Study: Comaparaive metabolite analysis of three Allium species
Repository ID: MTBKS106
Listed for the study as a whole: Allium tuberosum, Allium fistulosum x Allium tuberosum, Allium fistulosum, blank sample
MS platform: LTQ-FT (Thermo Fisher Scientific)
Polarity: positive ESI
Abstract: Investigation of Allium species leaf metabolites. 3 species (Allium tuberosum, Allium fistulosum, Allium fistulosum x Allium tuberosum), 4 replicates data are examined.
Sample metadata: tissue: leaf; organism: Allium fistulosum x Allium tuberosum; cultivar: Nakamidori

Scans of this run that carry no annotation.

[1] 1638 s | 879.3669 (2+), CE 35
S, above 30% of base peak: 717.2197 798.0962
M, 5-30%: 492.1915 513.7380 621.8528 624.5951 640.7717 644.9207 645.6186 701.2128 782.3047 789.3360 843.2188 854.3934 861.5892 986.2619 997.2171 1039.4854
W, below 5%: 726.6376 742.1415 753.1827 756.2979 757.4599 771.5508 825.4348 830.1590 988.1235 1071.0015

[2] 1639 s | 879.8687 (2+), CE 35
S, above 30% of base peak: 716.9724 717.6382 789.1693 798.1944 798.9197
M, 5-30%: 491.9573 624.3884 625.4853 640.9961 645.1746 683.8385 701.5333 703.6855 708.6797 718.6875 721.7667 782.5355 784.6014 803.5458 809.0097 848.2366 851.4884 854.2333 854.9522 863.4299 942.1535 951.1368 1018.4976

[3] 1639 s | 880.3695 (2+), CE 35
S, above 30% of base peak: 717.5627 798.5488
M, 5-30%: 641.3213 645.1614 701.6622 782.6633 789.4402 854.6719
W, below 5%: 492.1944 493.1933 624.6739 640.5960 646.1162 685.6703 753.0563 775.5943 784.5934 790.4236 863.4681

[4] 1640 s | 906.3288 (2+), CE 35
S, above 30% of base peak: 809.0769 825.0608
M, 5-30%: 728.0983 793.2346 861.1193
W, below 5%: 668.2347 712.1946 744.1346 784.2078 789.1204 800.1661 809.7923 825.7304 874.1280 890.3134

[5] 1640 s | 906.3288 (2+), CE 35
S, above 30% of base peak: 809.1518 825.1176
M, 5-30%: 728.0883 793.1517 861.1652
W, below 5%: 667.8388 699.0621 712.2239 744.1398 747.8796 756.9993 800.3033 809.8010 824.4597 829.1972 874.2090 890.2707

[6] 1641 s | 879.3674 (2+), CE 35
S, above 30% of base peak: 666.1970 717.2278 740.6551 782.1516 798.2065 829.9571 840.8557 847.2853 856.6721 861.1085 862.6615 1071.2668 1074.7053
M, 5-30%: 460.3597 484.3385 518.9183 595.3857 639.7410 644.1904 696.1302 698.2822 708.1899 735.1818 834.7357 851.6072 1058.1433 1069.9229 1375.6835

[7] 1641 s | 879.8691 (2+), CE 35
S, above 30% of base peak: 717.1702 717.8552 798.4250
M, 5-30%: 492.1571 624.9543 640.8568 645.0994 646.2859 701.5005 706.0330 721.9621 782.2382 784.6169 789.3188 847.1778 854.5167
W, below 5%: 685.5662 691.3420 695.5892 753.2019 760.6264 783.1526 790.1791 809.6047 818.2867 838.6757 864.1788 1268.0662

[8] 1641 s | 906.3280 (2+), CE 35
S, above 30% of base peak: 793.0820 809.0842 825.0504
M, 5-30%: 712.1734 728.1871 861.1789 874.2792
W, below 5%: 668.0363 732.7601 739.7310 763.9698 779.3606 789.1830 800.2055 810.9031 829.5365 872.0174 890.1423

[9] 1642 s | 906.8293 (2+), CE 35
S, above 30% of base peak: 809.1042 825.1350
M, 5-30%: 712.2714 728.1154 793.1597
W, below 5%: 809.7990 861.2202 874.0832 890.2631

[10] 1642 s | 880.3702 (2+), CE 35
S, above 30% of base peak: 717.5582 798.5474
M, 5-30%: 641.3481 645.0388 701.6310 782.5715 789.7701 854.8422
W, below 5%: 492.0672 493.2794 613.2468 640.6785 646.0759 685.7208 708.4708 718.5016 799.4456 863.5367

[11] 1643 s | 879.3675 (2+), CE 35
S, above 30% of base peak: 717.5513 798.7209
M, 5-30%: 492.2485 493.0747 641.1101 645.1285 646.2785 685.7078 701.6866 782.2823 789.4759 798.1165 849.6284 854.6937
W, below 5%: 554.8787 613.3160 625.4377 640.1575 708.6253 721.8517 741.6119 757.8777 802.4754 861.5814 952.0333 1053.2012 1237.2726 1267.4066

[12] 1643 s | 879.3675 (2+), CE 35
S, above 30% of base peak: 717.2556 798.1989 867.4669
M, 5-30%: 371.3373 461.8052 462.5258 495.1258 613.3593 618.2444 622.5283 680.7752 701.1794 723.0696 760.7771 773.6189 782.1005 784.1917 807.2597 830.1339 847.4194 849.4505 861.2068 862.9839 863.7217 1035.5187 1185.7821 1268.5343 1280.0997

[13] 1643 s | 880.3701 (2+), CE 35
S, above 30% of base peak: 717.5405 798.5856
M, 5-30%: 641.3712 645.0977 701.6014 718.3097 782.6838 789.4133
W, below 5%: 492.2054 624.8327 640.7710 646.1537 685.6280 692.7314 708.6544 773.6325 790.3303 854.6712 863.7888 952.3200

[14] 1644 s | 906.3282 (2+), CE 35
S, above 30% of base peak: 809.0555 825.2072
M, 5-30%: 712.2639 728.2213 793.2421 824.5734 881.3383 890.0881
W, below 5%: 668.2239 699.1936 732.6721 739.5657 744.1533 748.7910 775.2952 800.2843 810.3436 829.1910 861.2495 865.3034 874.2945 876.5517 887.5677 1013.1052

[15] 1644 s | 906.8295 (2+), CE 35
S, above 30% of base peak: 809.1350 825.1003
M, 5-30%: 728.1368 793.1440 809.7634
W, below 5%: 668.2785 712.1552 739.5518 861.2653 874.1741 881.4394 890.1395

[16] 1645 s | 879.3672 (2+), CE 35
S, above 30% of base peak: 717.1050 798.1418
M, 5-30%: 480.2061 593.7032 613.0140 624.4105 636.6312 640.5905 644.9362 654.0504 686.4041 701.1348 717.7554 728.7610 736.9754 764.2021 782.2043 784.0786 789.2324 805.6431 838.4371 847.2290 850.9399 856.1452 863.2711 909.1417 951.0976 991.4362

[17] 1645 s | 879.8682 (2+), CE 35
S, above 30% of base peak: 717.3925 798.1335 798.7883
M, 5-30%: 641.0272 645.0389 701.4605 782.0347 789.3766 863.7339
W, below 5%: 492.2098 612.9305 624.6506 625.3044 631.9881 634.9151 636.3925 646.0512 685.6126 708.2593 719.6166 753.2237 771.2681 782.7878 790.2078 792.4631 854.2004 854.8428 1236.5840

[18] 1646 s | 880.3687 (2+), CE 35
S, above 30% of base peak: 717.6290 798.5422
M, 5-30%: 641.2653 645.0886 701.8611 782.8198 789.6620 854.8011
W, below 5%: 492.0795 625.2764 646.2416 685.7108 701.2060 708.8563 782.0258 861.7346

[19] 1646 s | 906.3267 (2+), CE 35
S, above 30% of base peak: 809.1181 825.2119
M, 5-30%: 728.0386 744.2536 793.2283 800.0778 823.8436 861.2548 874.0701 881.2073 890.0942 987.8449
W, below 5%: 667.4935 668.3039 699.1634 712.2211 763.6055 829.0966 829.9830 844.6863 858.4330 859.7141 860.5860 865.1659 891.0769 893.8003 1021.9133 1061.4097

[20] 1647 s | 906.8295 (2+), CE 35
S, above 30% of base peak: 809.1364 825.2012
M, 5-30%: 728.1338 793.3852 809.8056 861.2892 890.1716
W, below 5%: 739.6345 744.2310 748.8836 874.2385 879.5048 881.1381 890.8172

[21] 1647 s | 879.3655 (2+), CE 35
S, above 30% of base peak: 701.2513 717.2691 720.8443 798.3434 830.0912 843.5225 861.4955 1001.8033 1026.0117 1042.1066 1058.3884 1062.0941 1064.5179 1119.2158
M, 5-30%: 570.4534 630.9981 651.9130 685.9976 698.1821 801.4343 818.5585 832.7647 840.7803 848.1369 942.4390 965.2742 1027.5265 1091.6432

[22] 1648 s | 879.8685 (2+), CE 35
S, above 30% of base peak: 717.7761 798.4669
M, 5-30%: 641.3922 701.1238 717.1293 847.2729 848.1874 863.3866
W, below 5%: 492.2324 635.1334 683.6551 701.7641 707.5694 721.9642 782.4917 789.6165 841.4795 854.4549 858.2496 861.7263 1007.5726 1244.0071 1269.0634

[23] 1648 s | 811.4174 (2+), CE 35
S, above 30% of base peak: 680.0623 736.2811 737.0290 788.0919
M, 5-30%: 666.0784 666.9484 681.0572 722.6617 727.7514 737.8954 788.9797 793.6094 801.7211 994.5084 1065.4302 1066.4873 1164.5720 1165.5684 1166.5845 1221.5249 1222.5549
W, below 5%: 308.1287 439.2635 456.1548 723.4288 728.6364 792.7914 995.5203

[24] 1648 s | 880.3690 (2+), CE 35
S, above 30% of base peak: 717.6636 798.6185
M, 5-30%: 701.6251 718.3492 799.2910
W, below 5%: 624.2916 625.2534 635.8721 641.0534 645.1818 703.5904 708.5650 782.5839 789.5894 790.2079 847.4650 863.6955 961.1635

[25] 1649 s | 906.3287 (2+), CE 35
S, above 30% of base peak: 808.9937 825.0504
M, 5-30%: 668.2103 681.2436 727.9387 744.0330 748.1725 793.1434 816.3184 845.3022 872.3920 874.3633 881.1816 889.4615 890.2314 1011.7598 1012.8419
W, below 5%: 671.1670 739.5267 784.2519 800.0965 802.3672 813.0179 813.9563 876.7326 888.0927 1005.3299 1076.3170

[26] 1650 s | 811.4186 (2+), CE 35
S, above 30% of base peak: 680.0801 736.5815
M, 5-30%: 666.1279 681.0160 722.3686 723.0851 727.9163 737.5011 787.8282 788.5953 793.1958 801.6961 1065.4885 1066.4961 1164.5391 1165.5603
W, below 5%: 308.2689 538.3576 667.0223 671.3787 794.0108 994.4337 1166.5619 1221.6010 1222.6265 1223.6439

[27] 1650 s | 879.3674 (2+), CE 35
S, above 30% of base peak: 717.4857 798.0880 798.7313
M, 5-30%: 641.0483 701.0245 709.1160 718.1572 782.5676 789.6173 807.2880 836.4827 847.1904 861.5522
W, below 5%: 492.3038 645.3128 655.6199 683.2921 701.8276 755.3120 761.2106 771.2434 784.3663 815.1264 830.6564 839.8918 863.8621 880.8766 1568.1554

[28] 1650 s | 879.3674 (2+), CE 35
S, above 30% of base peak: 689.5732 798.3140 829.7693 847.4064 854.6403 861.2751 1077.2434
M, 5-30%: 333.5437 492.1967 507.3130 553.5051 581.5807 641.1964 699.8854 717.0049 735.3165 737.2017 764.4123 782.4877 802.1375 850.7474 858.7092 862.6322 928.2180 1005.7289 1134.7729 1280.5774 1403.9149

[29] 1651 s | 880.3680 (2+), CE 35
S, above 30% of base peak: 717.5721 798.5417
M, 5-30%: 641.3908 645.1832 701.5046 718.3647 782.5580 789.0556 789.6585
W, below 5%: 492.0809 613.2154 640.7825 646.1255 685.6275 708.9590 790.3120 799.4554 848.1130 854.8929 863.7472 915.0143 951.5245 1268.7714

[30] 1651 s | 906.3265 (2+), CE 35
S, above 30% of base peak: 808.7450 809.3660 825.2374 890.2164
M, 5-30%: 668.3162 699.1774 702.8752 707.5630 719.1821 728.3373 734.4849 744.3948 762.2242 771.2806 793.0145 794.0059 800.1019 816.2160 845.6176 861.4671 868.1731 871.0826 873.8541 880.9775 887.6299 888.5804 945.2530 1103.3761

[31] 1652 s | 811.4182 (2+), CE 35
S, above 30% of base peak: 680.0844 736.5602
M, 5-30%: 665.8563 666.5811 681.0247 722.3384 723.0308 727.9970 737.5894 788.1027 793.6172 801.7646 1065.4921 1164.5780 1165.5664 1221.5454
W, below 5%: 308.2674 439.0716 456.3235 727.2350 789.1377 792.8491 794.5388 994.5126 995.5596 1066.5452 1166.6107 1222.5388

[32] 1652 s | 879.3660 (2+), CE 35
S, above 30% of base peak: 613.3577 717.2767 780.0026 795.2474 797.9756 821.2936 828.0290 846.1247 847.4888 861.4545 862.2718 892.5427 904.3193 911.9278 971.5378 1055.2992 1099.4875 1132.2701
M, 5-30%: 536.4116 542.0658 628.4932 760.1469 782.5515 802.7221 817.7549 833.4551 848.9789 1046.6753

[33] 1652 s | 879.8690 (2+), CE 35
S, above 30% of base peak: 717.0864 717.7521 782.6324 798.1371 798.8307 847.3423 861.3477
M, 5-30%: 280.0204 492.0944 582.0398 641.1562 644.8431 676.5947 685.2483 701.8771 702.6985 733.9107 766.3231 771.9995 789.1210 789.8299 801.2059 853.2696 863.0233 934.1458 953.4639 974.9092 1240.7831

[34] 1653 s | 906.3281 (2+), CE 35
S, above 30% of base peak: 809.0764 824.7612
M, 5-30%: 576.7689 628.5152 658.3129 666.4975 719.2827 727.5733 744.1644 762.2277 784.0061 793.4606 797.9482 800.3351 813.9526 825.5219 837.7697 844.8992 873.8397 881.3349 887.5668 889.7237 958.9817 964.8058 1044.2567 1061.1616 1092.8226 1125.3973

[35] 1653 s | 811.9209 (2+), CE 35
S, above 30% of base peak: 680.3199 736.7967 737.5036
M, 5-30%: 666.2203 667.0076 681.1398 722.7903 723.4777 728.0894 788.3674 789.0511 793.6057 802.1951 1066.5435 1164.6289 1165.5684 1166.5759 1222.5730
W, below 5%: 308.1414 728.9742 780.3041 794.4582 994.7026 995.5139 1065.4717 1067.5839 1221.6633 1223.6360

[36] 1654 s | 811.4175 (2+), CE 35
S, above 30% of base peak: 736.5980
M, 5-30%: 666.0844 679.8511 680.5968 722.6865 737.5600 788.1065 793.1862 801.7737 1065.5090 1164.5801 1165.5891 1221.5918
W, below 5%: 308.1998 456.2665 666.8947 723.7064 727.6009 728.3510 789.1376 794.0901 994.3862 1066.5424 1166.5701 1222.6398

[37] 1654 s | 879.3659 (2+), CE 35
S, above 30% of base peak: 717.3022 798.3760
M, 5-30%: 492.2828 640.8452 643.1844 701.5510 718.5814 739.8352 784.0803 789.2725 790.0356 846.9967 847.7159 856.4954 862.4114 951.3623
W, below 5%: 608.6891 645.0676 736.7585 738.3117 763.6231 807.2907 808.0515 861.3488 1218.5513 1227.9065 1244.2583 1272.6182

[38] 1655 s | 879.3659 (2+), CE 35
S, above 30% of base peak: 798.4459 802.3681 804.0195 846.4960 847.4040 849.5754 856.9193 863.3937 983.5921 1004.9999
M, 5-30%: 489.4263 493.7328 519.4300 541.3428 585.2786 632.9045 673.3184 716.4561 717.6346 722.5978 736.9956 748.6729 840.7814 842.9276 861.2316 949.9412 1107.6199 1126.8436

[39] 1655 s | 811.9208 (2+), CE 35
S, above 30% of base peak: 680.2708 736.8143 737.4232
M, 5-30%: 666.2131 667.0533 681.0900 722.9108 723.5961 728.0554 738.0450 788.5513 793.7061 1066.6168 1164.6246 1165.5863 1166.5856 1222.7197
W, below 5%: 308.2320 728.8455 789.4633 794.4863 801.9492 802.6801 995.4973 1065.5559 1067.6418 1221.7118 1223.6371

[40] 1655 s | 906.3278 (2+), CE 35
S, above 30% of base peak: 809.1462 825.1066
M, 5-30%: 719.2622 728.4509 735.1029 744.2979 744.9268 784.3797 793.2101 809.8084 816.2751 820.8798 825.8484 861.0554 881.4601 890.2950
W, below 5%: 668.2109 712.1412 775.3943 779.0165 788.9824 800.3124 811.2601 828.5207 842.6852 854.1077 874.1804 1168.0928

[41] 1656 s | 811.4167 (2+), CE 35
S, above 30% of base peak: 680.0378 736.3311 737.0132 788.1228
M, 5-30%: 665.7506 666.4927 680.9816 722.6498 723.7285 727.7545 793.2333 793.9741 801.7515 994.4632 1065.4766 1066.4639 1164.5349 1165.5153 1221.5618 1222.5581
W, below 5%: 308.1746 456.3537 728.6475 737.9451 789.1922 802.5491 995.5073 1166.5509

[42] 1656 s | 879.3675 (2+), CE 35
S, above 30% of base peak: 610.3338 624.3532 717.0764 753.5717 760.5327 765.2452 798.0888 805.8156 829.9062 843.3052 847.3136 854.2209 861.1281 1106.1147 1144.1012 1220.0981 1229.0876
M, 5-30%: 635.8437 719.3714 750.4841 775.2476 788.1375 789.4103 799.0630 881.2679 951.0250 969.5645 1134.0978

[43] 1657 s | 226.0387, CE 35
S, above 30% of base peak: 210.0637
M, 5-30%: 209.1889 212.0242
W, below 5%: 184.9201 208.1624

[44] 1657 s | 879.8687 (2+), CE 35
S, above 30% of base peak: 717.2505 798.2215
M, 5-30%: 625.1837 637.3150 641.1918 664.4261 671.9416 685.3017 722.1868 733.3105 738.3382 746.4144 748.5322 756.1147 774.3627 779.9398 786.7345 789.2282 798.8229 802.7422 811.5383 840.7567 847.1876 861.2257 863.1381 965.2626 1006.3450 1250.1302

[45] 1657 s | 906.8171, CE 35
S, above 30% of base peak: 809.1292 825.1873
M, 5-30%: 668.1558 719.3305 728.2828 735.3038 744.0942 800.8630 808.4900 809.8235 816.2819 823.7309 825.9077 851.6179 858.8454 860.3172 861.0309 874.4615 881.6006 888.5031 889.6270 890.5303
W, below 5%: 699.2466 711.8670 738.9915 756.0248 793.3989 800.1869

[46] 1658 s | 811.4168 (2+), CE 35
S, above 30% of base peak: 680.0938 736.6212
M, 5-30%: 666.0782 680.9783 722.6116 737.5601 787.9067 788.6470 793.1752 801.7173 1065.4969 1164.5018 1165.5159 1221.5486
W, below 5%: 308.1955 666.8926 723.6193 727.7094 728.5681 794.1208 994.4713 995.5600 1066.6329 1166.5409 1222.6326

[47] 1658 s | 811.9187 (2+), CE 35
S, above 30% of base peak: 680.2971 736.7710 737.5557
M, 5-30%: 666.6171 681.0835 722.8760 723.6174 788.5536 793.7028 802.6035 1065.5381 1066.4875 1164.4692 1165.5103 1166.6315 1222.5428
W, below 5%: 308.2100 456.2289 665.9651 728.5042 789.5423 794.4682 801.8699 994.3102 995.5080 1067.4972 1221.5613 1223.6111

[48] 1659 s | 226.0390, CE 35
S, above 30% of base peak: 210.0544
M, 5-30%: 209.1755 212.0206
W, below 5%: 184.8456 208.1516

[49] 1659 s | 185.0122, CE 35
S, above 30% of base peak: 141.0804 143.8844
M, 5-30%: 71.0387 113.0044 123.0035 139.1764 142.9639 149.1893 156.1811 157.0591 164.1128 167.0939 176.9509
W, below 5%: 95.0348 111.0815 121.1319 138.1557 142.0861 166.1924 168.0639

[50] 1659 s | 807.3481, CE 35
S, above 30% of base peak: 645.1093
M, 5-30%: 523.2023 524.1810 613.0779 685.1611 686.2242 775.2811
W, below 5%: 492.2023 653.1577 774.3492

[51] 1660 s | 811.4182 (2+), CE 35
S, above 30% of base peak: 680.1043 736.6124
M, 5-30%: 666.0997 681.0805 722.4055 723.0610 737.6064 787.8690 788.5673 793.2573 801.8154 1065.4316 1164.5559 1165.5706 1221.5308
W, below 5%: 308.2142 538.4077 667.1324 727.7029 794.1906 994.4656 1066.5050 1166.4786 1222.5286
